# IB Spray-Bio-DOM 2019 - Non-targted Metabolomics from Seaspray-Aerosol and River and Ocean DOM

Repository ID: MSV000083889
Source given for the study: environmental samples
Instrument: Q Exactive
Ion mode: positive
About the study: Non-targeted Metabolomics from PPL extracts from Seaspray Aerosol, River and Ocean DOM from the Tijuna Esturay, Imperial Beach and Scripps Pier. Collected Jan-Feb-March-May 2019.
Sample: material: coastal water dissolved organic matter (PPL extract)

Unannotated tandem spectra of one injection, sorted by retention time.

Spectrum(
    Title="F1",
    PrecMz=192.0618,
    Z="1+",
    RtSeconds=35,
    peakList=[(82.014, 73), (86.993, 35), (100.024, 151), (105.003, 40), (110.009, 240), (118.035, 29), (128.019, 999), (146.030, 117), (151.035, 51)]
)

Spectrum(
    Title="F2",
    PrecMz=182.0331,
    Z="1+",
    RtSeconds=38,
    peakList=[(80.948, 56), (82.945, 63), (99.980, 187), (117.991, 999), (136.001, 670), (141.007, 118), (159.017, 96)]
)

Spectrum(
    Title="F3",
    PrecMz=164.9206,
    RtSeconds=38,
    peakList=[(82.014, 31), (82.945, 19), (83.015, 87), (100.024, 150), (101.025, 342), (118.035, 42), (119.036, 101), (123.040, 9), (124.042, 25), (142.035, 23), (142.052, 9), (164.921, 999)]
)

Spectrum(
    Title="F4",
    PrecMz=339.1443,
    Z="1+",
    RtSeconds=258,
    peakList=[(109.065, 477), (133.101, 476), (145.101, 598), (157.101, 489), (159.081, 423), (159.117, 475), (161.096, 521), (173.096, 568), (187.112, 626), (191.106, 450), (201.091, 563), (201.128, 416), (203.107, 413), (215.107, 643), (229.122, 559), (233.115, 457), (257.117, 727), (261.114, 436), (275.129, 869), (293.142, 432), (303.124, 675), (321.137, 999)]
)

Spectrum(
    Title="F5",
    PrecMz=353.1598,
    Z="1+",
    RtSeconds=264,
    peakList=[(119.086, 515), (145.101, 561), (147.081, 502), (157.101, 582), (159.117, 547), (161.096, 512), (173.096, 667), (187.112, 560), (201.091, 553), (215.107, 749), (229.122, 660), (243.101, 527), (243.138, 611), (261.113, 549), (271.133, 732), (275.130, 489), (289.108, 775), (289.144, 929), (317.103, 514), (317.139, 909), (335.113, 815), (335.153, 999)]
)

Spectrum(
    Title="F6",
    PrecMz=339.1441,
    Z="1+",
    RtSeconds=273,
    peakList=[(109.065, 486), (119.086, 566), (145.101, 663), (157.102, 529), (159.081, 487), (159.117, 573), (161.096, 534), (171.117, 621), (173.096, 622), (187.112, 849), (189.091, 501), (201.091, 503), (215.107, 809), (229.122, 850), (233.116, 543), (257.117, 693), (261.111, 511), (275.129, 999), (293.141, 541), (303.124, 863), (303.160, 621), (321.137, 971)]
)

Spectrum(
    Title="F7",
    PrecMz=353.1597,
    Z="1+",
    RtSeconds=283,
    peakList=[(109.065, 476), (119.086, 478), (145.101, 598), (157.101, 539), (159.117, 511), (171.117, 509), (173.096, 709), (187.112, 608), (201.091, 522), (215.107, 732), (229.122, 777), (243.101, 495), (243.138, 663), (261.112, 474), (271.133, 869), (289.108, 549), (289.144, 944), (299.128, 488), (317.139, 999), (335.112, 515), (335.151, 979), (353.165, 811)]
)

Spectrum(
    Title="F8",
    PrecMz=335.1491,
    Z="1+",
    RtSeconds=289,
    peakList=[(109.065, 467), (143.086, 455), (145.101, 510), (157.101, 640), (159.081, 440), (161.096, 435), (171.117, 458), (173.096, 495), (183.117, 491), (187.112, 431), (197.133, 504), (211.112, 493), (215.106, 482), (225.128, 524), (229.122, 641), (243.137, 616), (271.134, 889), (289.145, 749), (299.129, 517), (303.134, 698), (317.105, 435), (317.143, 999)]
)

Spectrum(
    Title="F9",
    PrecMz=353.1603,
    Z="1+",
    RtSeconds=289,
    peakList=[(105.070, 425), (119.085, 438), (131.086, 421), (145.101, 588), (157.101, 620), (159.081, 513), (159.117, 542), (161.096, 421), (173.096, 599), (187.112, 584), (201.128, 471), (203.106, 435), (215.107, 609), (229.123, 710), (243.102, 476), (243.138, 555), (271.133, 665), (289.109, 486), (289.144, 999), (317.139, 967), (335.152, 833), (353.165, 523)]
)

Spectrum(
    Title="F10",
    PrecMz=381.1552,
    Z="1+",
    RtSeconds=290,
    peakList=[(109.065, 598), (145.101, 512), (157.101, 627), (159.081, 543), (171.117, 515), (173.096, 517), (185.132, 535), (187.112, 499), (215.107, 560), (229.123, 687), (243.138, 519), (257.118, 584), (271.133, 753), (285.112, 517), (289.144, 516), (299.128, 827), (299.165, 497), (317.139, 999), (335.150, 527), (345.134, 907), (363.144, 904), (381.158, 638)]
)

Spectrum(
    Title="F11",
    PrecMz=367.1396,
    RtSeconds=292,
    peakList=[(145.101, 605), (157.101, 669), (171.117, 598), (173.096, 656), (187.112, 574), (199.112, 517), (201.127, 539), (215.107, 635), (229.122, 656), (243.138, 648), (257.117, 603), (257.154, 558), (285.113, 654), (285.149, 885), (303.124, 999), (303.160, 784), (321.135, 599), (331.118, 522), (331.155, 936), (349.129, 941), (349.169, 721), (367.134, 627)]
)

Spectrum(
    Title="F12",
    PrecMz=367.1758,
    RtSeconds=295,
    peakList=[(123.080, 472), (145.101, 529), (157.101, 746), (159.081, 498), (171.117, 482), (173.096, 643), (187.112, 601), (199.112, 519), (215.107, 624), (229.123, 599), (243.102, 582), (243.138, 574), (257.117, 572), (275.128, 573), (285.113, 704), (285.149, 648), (303.123, 999), (303.159, 763), (321.134, 536), (331.156, 657), (349.129, 856), (349.167, 540)]
)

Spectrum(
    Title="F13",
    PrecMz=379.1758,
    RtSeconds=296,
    peakList=[(105.070, 942), (107.086, 597), (109.065, 684), (119.086, 774), (143.086, 700), (145.101, 897), (157.101, 999), (171.117, 752), (173.096, 777), (183.117, 651), (185.133, 613), (199.112, 668), (227.107, 586), (269.153, 619), (287.129, 573), (297.149, 918), (315.124, 788), (315.160, 946), (333.134, 571), (343.153, 709), (361.124, 799), (361.173, 864)]
)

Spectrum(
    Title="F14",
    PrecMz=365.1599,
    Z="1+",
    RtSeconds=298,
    peakList=[(109.065, 400), (119.085, 448), (145.101, 502), (147.081, 410), (157.101, 697), (171.117, 475), (173.096, 486), (185.096, 488), (199.112, 514), (213.127, 459), (227.107, 432), (241.123, 479), (255.138, 581), (283.133, 693), (301.144, 889), (304.191, 519), (319.156, 502), (329.139, 598), (333.144, 405), (347.152, 860), (348.181, 643), (365.164, 999)]
)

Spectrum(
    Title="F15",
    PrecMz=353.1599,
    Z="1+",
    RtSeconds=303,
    peakList=[(109.065, 589), (119.086, 455), (145.101, 530), (157.101, 533), (159.080, 458), (159.117, 565), (161.096, 485), (171.117, 509), (173.096, 533), (187.112, 596), (201.091, 461), (201.127, 464), (215.107, 510), (229.122, 709), (243.138, 618), (261.149, 467), (271.133, 691), (289.144, 940), (307.155, 479), (317.139, 851), (335.151, 999), (353.164, 598)]
)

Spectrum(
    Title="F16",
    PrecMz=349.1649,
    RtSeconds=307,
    peakList=[(109.065, 596), (145.101, 552), (157.101, 689), (161.096, 541), (169.101, 486), (171.117, 558), (173.096, 482), (183.117, 510), (187.112, 559), (197.133, 481), (211.112, 535), (215.107, 486), (225.127, 529), (229.122, 634), (243.137, 516), (256.133, 864), (267.138, 501), (285.149, 999), (303.161, 646), (313.144, 708), (317.150, 872), (331.156, 998)]
)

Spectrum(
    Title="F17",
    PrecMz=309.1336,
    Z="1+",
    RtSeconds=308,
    peakList=[(105.070, 455), (119.086, 593), (133.101, 492), (145.101, 557), (157.101, 677), (159.117, 678), (161.096, 655), (171.117, 547), (175.112, 644), (185.096, 513), (189.091, 609), (203.106, 842), (217.122, 687), (221.117, 467), (227.107, 458), (231.100, 575), (245.117, 999), (263.128, 820), (273.113, 551), (273.149, 468), (291.126, 972), (309.136, 914)]
)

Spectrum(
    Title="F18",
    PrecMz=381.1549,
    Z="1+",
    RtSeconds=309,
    peakList=[(109.065, 508), (145.101, 518), (157.101, 650), (159.117, 512), (161.096, 568), (171.117, 498), (173.096, 607), (211.112, 553), (215.107, 591), (229.123, 630), (243.138, 557), (257.117, 617), (271.134, 785), (289.144, 493), (299.128, 865), (299.164, 526), (303.124, 511), (317.139, 966), (335.150, 559), (345.133, 635), (363.146, 999), (381.149, 507)]
)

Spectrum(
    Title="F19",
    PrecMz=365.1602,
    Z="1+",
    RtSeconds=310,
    peakList=[(145.102, 539), (152.071, 572), (157.101, 668), (159.117, 551), (171.117, 552), (185.096, 467), (187.112, 531), (199.112, 487), (203.107, 467), (213.127, 494), (227.107, 543), (241.122, 616), (255.138, 682), (259.133, 557), (273.149, 544), (283.133, 692), (301.144, 999), (319.155, 602), (329.139, 710), (333.143, 499), (347.152, 894), (365.163, 940)]
)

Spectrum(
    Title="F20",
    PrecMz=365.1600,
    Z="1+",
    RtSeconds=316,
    peakList=[(105.070, 453), (109.065, 445), (119.086, 447), (145.101, 471), (157.101, 579), (159.117, 463), (173.096, 520), (185.132, 461), (187.112, 423), (199.112, 446), (213.128, 467), (241.121, 529), (255.112, 666), (255.139, 539), (283.133, 594), (287.128, 494), (301.144, 799), (319.155, 512), (329.139, 621), (329.176, 488), (347.150, 999), (365.162, 768)]
)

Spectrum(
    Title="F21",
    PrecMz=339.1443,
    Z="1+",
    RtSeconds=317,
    peakList=[(81.070, 557), (109.065, 645), (119.086, 572), (145.101, 668), (157.102, 547), (159.080, 551), (159.117, 622), (173.096, 708), (175.112, 562), (187.112, 734), (215.107, 703), (229.123, 717), (233.117, 630), (257.153, 552), (261.111, 621), (275.129, 999), (293.138, 777), (303.123, 795), (303.160, 819), (321.135, 812), (321.171, 537), (339.142, 650)]
)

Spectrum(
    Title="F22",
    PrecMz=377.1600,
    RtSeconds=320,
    peakList=[(105.070, 311), (107.086, 289), (109.065, 305), (119.086, 297), (135.081, 342), (143.086, 302), (157.101, 335), (161.096, 291), (171.117, 317), (185.096, 283), (185.133, 311), (199.112, 283), (211.112, 330), (253.121, 278), (267.138, 311), (285.149, 364), (295.133, 293), (313.145, 658), (331.155, 331), (341.138, 354), (359.148, 504), (377.164, 999)]
)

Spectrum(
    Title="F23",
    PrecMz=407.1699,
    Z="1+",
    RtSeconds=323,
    peakList=[(84.081, 999), (93.070, 735), (105.070, 504), (107.086, 608), (109.065, 512), (119.085, 774), (135.081, 473), (143.086, 511), (147.081, 439), (157.102, 459), (161.096, 435), (187.112, 425), (201.092, 429), (227.107, 421), (241.123, 452), (269.118, 474), (283.132, 476), (297.149, 497), (325.144, 481), (343.155, 615), (389.157, 783), (407.165, 993)]
)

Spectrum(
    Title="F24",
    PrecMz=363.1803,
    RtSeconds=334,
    peakList=[(107.086, 500), (109.065, 460), (119.086, 642), (131.086, 460), (145.101, 493), (157.101, 610), (171.117, 527), (173.096, 481), (183.116, 491), (199.112, 516), (225.128, 537), (239.144, 484), (257.117, 519), (271.133, 534), (281.154, 515), (299.128, 727), (299.165, 830), (317.139, 557), (317.176, 536), (327.160, 672), (345.134, 702), (345.171, 999)]
)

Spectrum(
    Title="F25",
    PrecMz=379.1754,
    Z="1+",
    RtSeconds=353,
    peakList=[(95.049, 449), (107.086, 496), (109.065, 515), (119.086, 431), (123.080, 443), (133.101, 433), (145.101, 481), (157.101, 648), (159.117, 457), (161.096, 478), (171.117, 515), (213.127, 468), (255.139, 610), (269.152, 485), (273.149, 454), (283.133, 506), (297.149, 732), (315.160, 999), (333.170, 507), (343.155, 780), (361.166, 828), (379.181, 787)]
)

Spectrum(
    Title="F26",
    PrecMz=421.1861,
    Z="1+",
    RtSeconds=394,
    peakList=[(93.070, 637), (95.049, 604), (95.086, 389), (105.070, 559), (107.086, 591), (109.065, 500), (119.086, 491), (123.080, 423), (131.086, 434), (133.101, 626), (135.081, 521), (145.102, 544), (147.081, 448), (157.101, 424), (159.081, 445), (173.096, 492), (175.113, 456), (177.092, 424), (357.170, 469), (385.159, 416), (403.171, 456), (421.183, 999)]
)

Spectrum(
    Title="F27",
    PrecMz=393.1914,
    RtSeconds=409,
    peakList=[(93.070, 441), (95.086, 400), (105.070, 452), (109.065, 412), (119.086, 437), (130.065, 447), (133.101, 432), (135.080, 402), (145.102, 459), (157.101, 491), (159.117, 514), (160.076, 999), (161.079, 703), (161.096, 487), (171.117, 492), (187.112, 451), (189.104, 688), (190.106, 674), (315.160, 415), (329.175, 579), (375.183, 506), (393.195, 694)]
)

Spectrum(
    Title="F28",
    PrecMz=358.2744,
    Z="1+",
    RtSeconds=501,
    peakList=[(81.070, 38), (83.086, 29), (85.065, 22), (87.044, 43), (91.054, 47), (95.086, 47), (97.065, 27), (105.070, 25), (107.049, 26), (107.086, 36), (109.065, 26), (109.101, 41), (119.086, 27), (133.101, 25), (157.102, 22), (158.191, 36), (202.180, 39), (202.216, 26), (244.228, 41), (317.174, 32), (323.166, 63), (358.275, 999)]
)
